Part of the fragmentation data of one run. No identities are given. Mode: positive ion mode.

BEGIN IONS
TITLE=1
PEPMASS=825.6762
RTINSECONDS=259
117.0925 4
175.1330 8
233.1757 5
291.2188 5
349.2552 3
541.3937 100
808.6495 33
825.6793 68
END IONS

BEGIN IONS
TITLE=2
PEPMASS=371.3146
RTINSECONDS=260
59.0630 31
111.0417 2
116.9681 48
118.9828 2
129.0545 6
134.9777 3
152.9892 2
159.0183 2
161.0283 2
177.1388 2
184.8542 7
192.8981 6
195.0350 100
232.9808 4
241.1827 2
268.2584 5
268.9544 9
293.0005 4
295.0104 4
310.9977 14
329.0071 23
353.0404 5
353.3073 2
354.3385 4
354.3694 5
355.0762 2
END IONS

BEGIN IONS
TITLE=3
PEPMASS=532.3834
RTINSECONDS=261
81.0733 3
113.0626 2
116.9678 4
129.0568 5
135.1103 2
139.0762 2
139.1352 3
149.1384 2
163.1498 2
177.1633 4
191.1779 2
195.0367 17
227.1903 2
269.2190 2
289.2950 3
307.2970 5
317.2805 2
325.3092 6
333.3091 3
338.1301 3
338.3370 6
351.2630 19
351.3170 3
352.2597 13
353.2927 8
370.2596 2
370.3369 25
377.3252 3
410.9672 2
411.2834 4
412.2772 4
452.3869 3
515.3467 3
515.3787 3
515.4188 3
532.3859 100
END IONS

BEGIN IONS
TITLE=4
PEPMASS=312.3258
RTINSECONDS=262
57.0763 1
59.0763 1
74.0985 2
95.0850 1
118.0868 25
161.0928 1
172.2007 1
175.1165 1
185.1168 1
195.0339 3
221.1180 2
235.1143 1
277.1870 1
284.2921 1
284.3219 1
295.1854 4
295.2130 1
295.2277 2
295.2839 2
312.3281 100
END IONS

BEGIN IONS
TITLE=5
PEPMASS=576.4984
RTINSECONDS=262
209.1570 4
243.2085 2
261.2224 4
263.2417 3
279.2346 39
291.2348 4
305.2464 3
375.3210 4
415.3544 4
417.3811 3
433.1484 3
433.3143 2
447.3361 3
523.4487 10
541.4053 2
541.4575 22
558.4460 2
559.4753 100
576.4974 65
END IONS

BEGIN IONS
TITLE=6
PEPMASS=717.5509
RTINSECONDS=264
86.1011 1
89.0585 1
116.9599 1
125.0006 1
184.0722 32
239.1818 1
276.2374 1
291.2284 1
391.2830 1
463.3287 13
573.3658 1
574.4130 2
574.4376 1
597.4176 2
602.5131 2
619.4108 1
621.4005 1
657.3657 1
659.4081 2
682.4451 2
699.4775 3
699.5195 7
699.5513 1
717.5588 100
END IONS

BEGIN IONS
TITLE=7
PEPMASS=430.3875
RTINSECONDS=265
98.0986 1
156.1383 3
165.0910 1
174.1491 14
297.2788 13
311.2998 1
395.2905 1
412.3736 1
413.3564 1
430.3865 100
END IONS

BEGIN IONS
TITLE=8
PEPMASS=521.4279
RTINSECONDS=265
59.0633 19
89.0590 1
116.9694 5
116.9791 1
167.0671 2
184.0797 3
195.0360 30
196.0421 4
209.1226 1
223.0612 3
281.0587 3
327.2255 4
329.0649 1
417.2762 2
461.2863 2
461.3788 3
463.3620 4
486.3383 1
503.3460 5
503.3651 8
504.3217 2
504.3946 2
521.4343 100
END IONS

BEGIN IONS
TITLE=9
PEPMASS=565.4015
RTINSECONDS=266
116.9689 3
133.1011 3
195.0359 24
268.9504 3
283.2042 3
295.2046 2
310.9985 6
329.0084 12
361.2537 5
371.0553 100
427.3037 5
485.3433 3
565.4036 57
END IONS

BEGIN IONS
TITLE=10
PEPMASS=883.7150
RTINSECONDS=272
117.0903 4
175.1316 7
233.1754 7
291.2150 5
349.2527 3
407.2993 2
599.4355 100
866.6945 35
883.7195 88
END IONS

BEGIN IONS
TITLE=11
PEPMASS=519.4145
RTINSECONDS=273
59.0626 12
100.1114 2
116.9698 2
149.0604 1
177.0521 4
177.0679 2
179.0665 1
195.0369 4
196.0330 1
239.0888 1
256.9666 1
319.2488 1
325.2781 2
347.2904 3
360.3125 2
360.3281 1
361.3232 12
397.0055 1
398.9694 1
399.0286 1
399.0602 1
402.3480 1
422.3635 1
439.3116 3
443.3723 4
458.3273 1
459.1994 2
459.3023 2
459.3325 1
461.3619 1
461.3757 3
484.3756 2
501.3535 32
502.3134 1
502.3471 2
519.4116 100
END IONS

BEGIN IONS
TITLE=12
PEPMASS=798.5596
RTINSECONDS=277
184.0733 21
185.0778 1
217.0206 3
360.3253 1
391.2800 1
411.0273 1
411.0429 1
411.0586 1
461.3206 1
461.3488 1
780.5478 39
781.7764 1
798.5575 100
END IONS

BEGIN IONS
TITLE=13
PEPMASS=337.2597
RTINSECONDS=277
59.0623 34
59.0749 4
116.9701 4
143.1183 5
195.0330 12
201.0406 34
201.0521 12
216.9583 22
222.1464 9
254.9671 6
279.0990 100
END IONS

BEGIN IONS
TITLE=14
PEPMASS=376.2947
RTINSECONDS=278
57.0750 5
71.0886 7
110.0030 9
184.9068 2
197.1483 10
214.9537 13
256.9651 65
256.9914 3
267.2730 13
314.9815 25
315.9968 6
341.2607 3
341.3052 54
341.3206 13
359.3195 62
359.3428 3
376.2937 100
END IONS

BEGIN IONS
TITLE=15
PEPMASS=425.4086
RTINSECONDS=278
70.0644 4
88.0762 100
321.0495 6
END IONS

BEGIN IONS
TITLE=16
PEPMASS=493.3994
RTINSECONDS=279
59.0621 26
59.0699 5
217.0115 18
238.9865 4
239.0016 16
278.8943 2
299.1366 7
363.1785 15
364.1740 26
420.2199 3
420.2445 11
433.0201 18
476.2794 3
476.2961 6
476.3150 23
493.3971 100
END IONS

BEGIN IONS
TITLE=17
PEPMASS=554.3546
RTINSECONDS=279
59.0635 3
217.0174 100
217.7926 4
223.0606 3
223.0673 5
223.0739 3
355.0636 31
355.0933 7
360.3189 12
371.1028 37
436.2915 5
495.1745 8
518.4526 4
519.5200 14
END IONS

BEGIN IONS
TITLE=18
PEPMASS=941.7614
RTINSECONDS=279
117.0917 3
175.1342 8
233.1756 7
291.2120 4
349.2745 3
407.3053 6
657.4741 100
924.7305 28
941.7590 68
END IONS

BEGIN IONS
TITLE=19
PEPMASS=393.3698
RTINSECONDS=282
81.0693 2
109.1002 17
115.0819 3
149.0225 23
150.0266 18
151.0247 12
167.0290 3
266.9676 5
302.1709 4
302.1942 3
376.2540 100
376.3074 5
393.3677 14
END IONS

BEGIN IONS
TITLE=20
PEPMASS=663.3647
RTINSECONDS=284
59.0622 6
125.0015 2
184.0752 74
185.0781 16
185.0935 2
185.1029 2
186.0754 13
439.2132 4
495.2630 16
551.3105 2
551.3380 7
553.2645 3
601.1724 2
605.2817 3
605.3055 4
605.3390 6
607.3921 13
646.4643 3
663.3667 100
END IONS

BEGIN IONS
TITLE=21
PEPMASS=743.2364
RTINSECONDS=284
59.0621 100
59.0722 17
123.0940 17
184.0785 18
470.8954 19
623.4225 37
683.4953 12
683.5223 55
END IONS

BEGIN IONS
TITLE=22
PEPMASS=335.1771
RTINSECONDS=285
57.0730 9
83.0543 1
146.8761 4
159.0872 9
213.1691 4
215.1447 20
223.0449 3
223.0601 7
227.0847 6
232.9801 6
243.1701 19
243.1922 6
271.1982 21
271.2049 10
271.2153 20
272.6968 6
279.1174 5
279.1365 6
281.1266 4
283.1511 4
300.1889 6
335.1800 100
END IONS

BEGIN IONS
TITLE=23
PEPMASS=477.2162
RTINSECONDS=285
57.0724 2
147.1161 3
159.0790 4
193.0388 3
205.0425 2
213.1629 5
215.1415 12
223.0518 20
243.1745 5
271.2051 20
279.1147 36
297.1250 2
305.0327 18
335.1755 63
361.0964 42
417.1581 100
477.2194 3
END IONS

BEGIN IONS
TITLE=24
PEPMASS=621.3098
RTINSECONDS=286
159.0800 1
205.0401 1
213.1633 1
215.1429 4
223.0520 13
241.0620 2
241.1955 1
243.1743 2
271.2061 9
279.1149 13
297.1255 2
321.0295 1
335.1772 13
377.0907 2
397.0593 5
433.1527 6
453.1225 20
509.1839 56
565.2465 37
619.3214 2
621.3071 100
END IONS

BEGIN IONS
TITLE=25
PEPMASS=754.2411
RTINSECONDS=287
134.0698 14
621.3019 100
621.3130 32
650.3232 15
694.3362 26
694.3726 42
754.2521 6
END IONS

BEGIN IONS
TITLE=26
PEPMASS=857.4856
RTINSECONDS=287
116.9681 2
184.0728 2
195.0358 21
237.0823 100
275.0892 2
797.4315 7
END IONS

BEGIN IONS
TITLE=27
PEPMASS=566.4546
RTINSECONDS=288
104.1065 5
125.0005 1
184.0731 3
215.1427 1
216.1475 1
223.0518 8
224.0556 5
242.0686 1
272.2108 2
279.1115 3
280.1190 4
297.1273 1
298.1296 1
335.1746 1
336.1767 2
336.1966 1
378.0925 1
397.0600 2
398.0641 2
453.1173 4
454.1236 10
509.1824 8
510.1878 43
564.4362 1
566.4485 100
END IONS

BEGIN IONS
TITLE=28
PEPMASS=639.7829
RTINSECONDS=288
215.1417 2
223.0520 9
224.0552 5
271.2058 4
272.2093 5
279.1145 7
280.1179 6
335.1763 6
336.1800 8
397.0584 2
398.0629 3
453.1214 9
454.1251 14
509.1836 19
510.1875 51
511.1904 8
565.2447 7
566.2495 38
567.2531 7
621.3101 4
622.3091 100
623.3163 36
END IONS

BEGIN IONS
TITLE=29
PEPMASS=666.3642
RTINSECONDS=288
279.1117 2
335.1718 2
433.1398 2
453.1266 2
509.1842 10
565.2460 8
621.3044 88
666.3610 100
END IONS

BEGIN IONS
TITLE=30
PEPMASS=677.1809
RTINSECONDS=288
184.0722 12
184.0877 6
558.1653 20
616.1872 31
617.1737 100
617.1970 49
621.2874 10
END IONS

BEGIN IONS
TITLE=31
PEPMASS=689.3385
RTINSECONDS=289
69.0477 16
86.1116 1
184.0708 7
504.3069 5
621.3137 3
629.3091 30
647.2973 1
647.3296 9
689.3390 100
END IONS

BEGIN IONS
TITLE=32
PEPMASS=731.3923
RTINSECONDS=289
111.0636 3
111.0913 71
184.0742 20
544.3859 3
621.3243 15
643.2605 5
643.2827 6
646.2816 2
713.4860 20
731.3843 100
END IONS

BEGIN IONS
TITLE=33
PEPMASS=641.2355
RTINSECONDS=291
336.1804 2
455.1255 4
456.1308 3
510.1858 3
511.1886 13
512.1915 17
567.2508 6
568.2546 15
623.3160 9
624.3171 100
END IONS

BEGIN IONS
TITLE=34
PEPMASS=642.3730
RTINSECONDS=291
456.1302 3
457.1340 2
511.1880 3
512.1940 10
513.1945 12
568.2550 5
569.2562 11
624.3187 5
625.3185 100
END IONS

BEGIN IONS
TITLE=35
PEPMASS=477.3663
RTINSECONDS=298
59.0633 66
195.0366 4
223.0544 4
239.1381 2
271.2029 4
279.1112 4
305.0296 2
312.9510 1
335.1778 8
361.0989 7
372.9456 2
375.3199 2
417.0607 1
417.1582 15
417.3158 2
445.3826 1
460.2893 5
477.3691 100
END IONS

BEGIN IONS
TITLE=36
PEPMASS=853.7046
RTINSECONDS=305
117.0916 4
175.1337 9
233.1756 6
291.2151 5
349.2541 2
541.3936 100
836.6802 37
853.7032 69
END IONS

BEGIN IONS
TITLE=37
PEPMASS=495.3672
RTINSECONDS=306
59.0631 3
125.0626 9
153.0537 21
169.0464 2
177.0926 5
195.0318 4
198.9732 2
217.0180 5
259.0686 5
374.9917 3
375.0107 3
375.3313 6
376.9599 3
381.3330 6
390.9637 7
413.2631 6
419.3525 100
419.4036 3
478.3057 3
495.3680 52
END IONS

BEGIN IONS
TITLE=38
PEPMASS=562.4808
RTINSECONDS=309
100.1126 31
527.4490 2
562.4733 100
END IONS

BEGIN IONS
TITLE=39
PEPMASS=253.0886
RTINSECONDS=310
59.0630 41
88.9372 3
114.9521 4
116.9684 76
134.9789 6
152.9881 3
195.0363 100
253.0905 11
END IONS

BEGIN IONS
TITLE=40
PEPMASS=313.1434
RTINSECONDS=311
58.0846 3
59.0613 2
91.0555 96
105.0308 8
119.0926 8
149.0234 100
205.0823 21
239.0823 5
313.1430 17
END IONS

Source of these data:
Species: Homo sapiens
Sample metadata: treatment: electroconvulsive therapy; material: blood plasma; method: QTOF positive mode; time: baseline before first ECT; clinical group: treatment-resistant depression
Dataset: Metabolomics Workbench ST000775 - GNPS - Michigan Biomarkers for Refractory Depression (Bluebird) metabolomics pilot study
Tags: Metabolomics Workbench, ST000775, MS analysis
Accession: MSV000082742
